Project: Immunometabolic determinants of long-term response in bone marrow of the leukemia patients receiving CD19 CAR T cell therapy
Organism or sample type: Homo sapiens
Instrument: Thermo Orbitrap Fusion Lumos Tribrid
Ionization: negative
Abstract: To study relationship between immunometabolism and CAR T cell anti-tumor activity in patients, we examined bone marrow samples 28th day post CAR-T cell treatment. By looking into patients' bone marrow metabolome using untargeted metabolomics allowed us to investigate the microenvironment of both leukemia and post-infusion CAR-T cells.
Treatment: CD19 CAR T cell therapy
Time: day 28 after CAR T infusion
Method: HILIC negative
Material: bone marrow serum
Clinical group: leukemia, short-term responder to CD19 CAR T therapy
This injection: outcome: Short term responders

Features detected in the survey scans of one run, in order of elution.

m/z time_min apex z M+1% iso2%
209.030 9.35 2.3e5 - - -
265.048 9.35 2.3e5 - - -
293.054 9.35 2.1e5 - - -
310.054 9.35 1.6e5 - - -
178.963 9.35 1.3e5 - - -
358.841 9.35 1.2e5 - - -
251.079 9.35 1.1e5 - - -
351.000 9.35 7.6e4 - - -
269.089 9.35 6.7e4 - - -
253.032 9.35 9.3e5 1 7 8
116.928 9.35 3.5e5 - - -
227.101 9.35 3.0e5 1 8 -
251.032 9.35 1.9e5 - - -
216.919 9.35 1.6e5 - - -
132.030 9.35 1.4e5 - - -
171.066 9.35 1.2e5 - - -
287.030 9.35 9.9e4 - - -
299.170 9.35 9.2e4 - - -
146.046 9.35 8.7e4 - - -
261.073 9.35 8.6e4 - - -
372.982 9.35 7.0e4 - - -
315.036 9.35 6.6e4 - - -
195.050 9.36 3.5e5 1 6 -
260.873 9.36 2.6e5 - - -
275.014 9.36 1.9e5 - - -
155.046 9.36 1.2e5 - - -
255.108 9.36 1.1e5 - - -
318.094 9.36 1.0e5 - - -
273.014 9.36 9.4e4 - - -
96.969 9.37 4.7e5 - - -
213.086 9.37 3.4e5 1 9 -
200.945 9.37 2.8e5 - - -
119.017 9.37 2.4e5 - - -
302.147 9.37 2.0e5 - - -
221.060 9.37 1.1e5 - - -
145.062 9.37 1.1e5 - - -
182.032 9.37 1.1e5 - - -
282.948 9.37 9.1e4 - - -
305.048 9.37 7.7e4 - - -
311.002 9.37 6.8e4 - - -
78.959 9.38 2.5e5 - - -
435.045 9.38 9.4e4 - - -
341.966 9.38 8.3e4 - - -
141.022 9.38 7.7e4 - - -
238.901 9.38 7.0e4 - - -
156.997 9.38 6.6e4 - - -
172.958 9.39 6.2e5 - - -
353.060 9.39 5.8e5 1 12 -
274.141 9.39 3.3e5 1 10 -
232.925 9.39 1.6e5 - - -
247.057 9.39 1.4e5 - - -
154.947 9.39 1.4e5 - - -
208.935 9.39 1.2e5 - - -
229.047 9.39 1.1e5 - - -
296.123 9.39 1.0e5 - - -
375.042 9.39 9.0e4 - - -
178.973 9.39 8.2e4 - - -
282.107 9.40 7.9e4 - - -
128.035 9.40 7.6e4 - - -
260.125 9.41 1.8e5 1 14 -
400.023 9.41 9.9e4 - - -
318.020 9.42 9.5e5 1 8 9
175.018 9.42 3.1e5 - - -
380.948 9.42 2.2e5 1 5 14
415.988 9.42 1.6e5 - - -
394.006 9.42 1.3e5 - - -
177.034 9.42 1.3e5 - - -
143.046 9.42 7.6e4 - - -
437.970 9.42 7.2e4 - - -
580.027 9.42 6.6e4 - - -
120.012 9.43 1.0e6 1 3 5
358.966 9.43 3.9e5 1 7 13
501.023 9.43 2.9e5 1 14 16
151.985 9.43 2.0e5 - - -
336.985 9.43 1.9e5 - - -
74.007 9.43 1.9e5 - - -
86.025 9.43 8.3e4 - - -
558.044 9.43 7.4e4 - - -
103.004 9.43 6.7e4 - - -
523.005 9.44 2.2e5 1 18 17
117.997 9.44 7.2e4 - - -
131.035 9.44 1.2e5 - - -
173.966 9.44 6.6e4 - - -
544.987 9.45 1.1e5 1 17 18
276.972 9.45 8.5e4 - - -
402.930 9.45 8.1e4 - - -
380.958 9.46 1.3e5 - - -
358.976 9.47 1.4e5 - - -
343.002 9.48 4.2e5 1 6 -
368.059 9.49 1.2e6 1 12 9
390.041 9.49 3.3e5 1 11 -
412.023 9.49 1.2e5 - - -
425.005 9.51 6.7e4 - - -
425.081 9.52 1.5e5 1 18 -
337.108 9.52 9.7e4 - - -
96.970 9.55 4.8e5 - - -
141.022 9.55 8.6e4 - - -
210.931 9.56 9.4e4 - - -
307.151 9.56 8.3e4 - - -
154.947 9.57 2.3e5 - - -
208.935 9.57 2.1e5 - - -
240.871 9.57 1.2e5 - - -
174.954 9.57 1.1e5 - - -
166.984 9.57 1.0e5 - - -
238.870 9.59 8.3e4 - - -
172.958 9.60 9.1e5 - - -
232.925 9.60 3.7e5 - - -
231.979 9.60 2.3e5 - - -
196.994 9.60 1.4e5 - - -
194.989 9.60 1.1e5 - - -
292.892 9.60 7.7e4 - - -
223.020 9.61 1.2e5 - - -
173.957 9.61 9.5e4 1 16 -
299.030 9.61 8.4e4 - - -
237.871 9.61 7.9e4 - - -
282.958 9.61 7.9e4 - - -
234.872 9.61 7.4e4 - - -
73.029 9.61 6.2e5 - - -
323.146 9.61 2.2e5 1 11 -
254.961 9.61 9.9e4 - - -
299.006 9.64 1.2e5 1 10 -
178.973 9.65 1.5e5 - - -
114.028 9.70 1.2e5 - - -
132.996 9.70 8.2e4 - - -
485.199 9.72 1.1e5 - - -
290.088 9.78 1.0e5 - - -
236.992 9.80 1.0e6 1 14 16
119.035 9.80 2.9e5 - - -
318.983 9.80 2.8e5 1 29 19
129.056 9.80 2.4e5 - - -
304.024 9.80 1.6e5 - - -
285.026 9.80 1.2e5 - - -
461.996 9.80 1.0e5 - - -
261.029 9.80 9.7e4 1 20 -
124.122 9.81 8.8e5 - - -
73.029 9.81 6.6e5 - - -
485.050 9.81 3.7e5 - - -
486.051 9.81 2.0e5 - - -
460.995 9.81 1.8e5 - - -
487.048 9.81 1.6e5 1 38 13
336.994 9.81 1.5e5 1 32 43
187.010 9.81 1.4e5 1 9 15
329.022 9.81 1.3e5 1 31 25
397.009 9.81 1.3e5 1 30 34
159.015 9.81 1.2e5 1 14 -
376.987 9.81 1.1e5 1 21 41
403.041 9.81 8.7e4 1 36 33
313.027 9.81 8.7e4 1 31 -
231.036 9.81 6.8e4 - - -
103.040 9.82 4.1e5 - - -
425.041 9.82 1.6e5 1 35 29
179.038 9.82 8.6e4 - - -
254.997 9.82 8.4e4 - - -
303.023 9.83 5.5e5 - - -
284.030 9.83 1.5e5 1 11 -
305.021 9.83 1.3e5 - - -
184.010 9.83 1.3e5 - - -
445.035 9.83 1.1e5 - - -
462.993 9.83 8.3e4 1 44 24
301.027 9.83 6.8e4 - - -
374.988 9.84 2.1e5 1 26 -
254.949 9.84 1.8e5 - - -
320.972 9.84 6.7e4 - - -
119.035 9.85 2.8e5 - - -
283.029 9.87 8.6e5 - - -
124.040 9.87 1.1e5 - - -
201.958 9.87 9.2e4 - - -
400.986 9.88 9.9e4 1 39 20
285.990 9.88 8.9e4 - - -
412.954 9.88 7.6e4 - - -
238.981 9.92 8.0e4 - - -
410.954 9.96 1.8e5 - - -
350.933 9.96 1.5e5 - - -
260.963 9.96 9.2e4 1 19 -
365.032 9.98 1.3e5 1 23 14
73.030 10.01 5.9e5 - - -
432.936 10.02 7.0e4 1 27 -
87.009 10.08 1.7e5 - - -
234.976 10.10 4.3e5 - - -
236.971 10.10 1.8e5 - - -
268.942 10.11 4.7e5 1 7 -
73.030 10.13 5.8e5 - - -
233.978 10.13 1.6e5 - - -
210.910 10.13 7.7e4 - - -
215.960 10.14 1.1e5 - - -
195.045 10.15 7.0e5 1 7 -
208.931 10.15 6.8e4 - - -
96.970 10.16 2.2e5 - - -
314.979 10.16 1.7e5 - - -
208.921 10.16 1.1e5 - - -
115.040 10.19 1.7e5 1 8 -
456.996 10.21 1.6e5 1 15 -
374.992 10.21 7.2e5 1 10 -
390.965 10.21 3.1e5 1 12 -
359.015 10.21 3.0e5 1 20 14
220.996 10.21 1.7e5 - - -
230.980 10.21 1.6e5 - - -
101.024 10.22 2.1e5 - - -
174.992 10.22 1.1e5 - - -
352.928 10.22 7.4e4 - - -
